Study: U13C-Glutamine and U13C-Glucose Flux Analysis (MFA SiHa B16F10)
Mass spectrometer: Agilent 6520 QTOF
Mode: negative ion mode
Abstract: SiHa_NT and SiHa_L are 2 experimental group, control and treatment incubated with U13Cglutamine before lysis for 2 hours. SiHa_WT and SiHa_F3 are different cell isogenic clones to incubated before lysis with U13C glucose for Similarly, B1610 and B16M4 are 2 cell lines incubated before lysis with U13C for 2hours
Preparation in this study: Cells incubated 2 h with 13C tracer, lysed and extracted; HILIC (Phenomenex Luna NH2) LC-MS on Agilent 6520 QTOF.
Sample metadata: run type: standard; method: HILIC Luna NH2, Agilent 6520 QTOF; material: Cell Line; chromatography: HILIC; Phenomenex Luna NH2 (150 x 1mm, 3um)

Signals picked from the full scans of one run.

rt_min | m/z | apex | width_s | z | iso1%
29.43 | 227.204 | 9.7e2 | 39 | - | -
29.45 | 297.153 | 1.1e3 | 35 | - | -
29.45 | 234.079 | 1.0e3 | 8 | - | -
29.45 | 262.075 | 1.0e3 | 13 | - | -
29.46 | 655.388 | 1.1e3 | 40 | - | -
29.46 | 212.078 | 1.1e3 | 8 | - | -
29.46 | 349.082 | 9.6e2 | 14 | - | -
29.46 | 438.968 | 9.6e2 | 24 | - | -
29.46 | 448.255 | 9.5e2 | 8 | - | -
29.48 | 276.105 | 1.2e3 | 19 | - | -
29.50 | 261.062 | 1.1e3 | 5 | - | -
29.51 | 263.107 | 1.5e3 | 9 | - | -
29.51 | 416.267 | 1.5e3 | 24 | - | -
29.55 | 325.028 | 2.1e3 | 10 | - | -
29.55 | 295.159 | 1.7e3 | 60 | - | -
29.55 | 353.141 | 1.5e3 | 48 | - | -
29.55 | 416.271 | 1.2e3 | 24 | - | -
29.55 | 312.902 | 9.7e2 | 14 | - | -
29.56 | 288.911 | 1.6e3 | 22 | - | -
29.56 | 375.293 | 1.3e3 | 51 | - | -
29.56 | 653.497 | 1.3e3 | 28 | - | -
29.56 | 405.286 | 1.2e3 | 36 | - | -
29.56 | 356.001 | 1.1e3 | 42 | - | -
29.58 | 277.124 | 2.1e3 | 83 | - | -
29.58 | 249.040 | 1.8e3 | 20 | - | -
29.58 | 494.952 | 1.5e3 | 11 | - | -
29.58 | 297.029 | 1.1e3 | 9 | - | -
29.60 | 390.965 | 1.5e3 | 9 | - | -
29.60 | 304.168 | 9.4e2 | 54 | - | -
29.61 | 173.078 | 1.3e3 | 28 | - | -
29.61 | 440.879 | 1.1e3 | 9 | - | -
29.63 | 290.063 | 1.6e3 | 120 | - | -
29.63 | 437.969 | 1.1e3 | 24 | - | -
29.63 | 143.109 | 9.8e2 | 21 | - | -
29.65 | 518.851 | 1.3e3 | 201 | - | -
29.65 | 274.055 | 1.0e3 | 20 | - | -
29.65 | 234.080 | 9.6e2 | 9 | - | -
29.65 | 461.277 | 9.5e2 | 22 | - | -
29.66 | 318.890 | 1.4e3 | 65 | - | -
29.68 | 406.160 | 2.0e3 | 23 | - | -
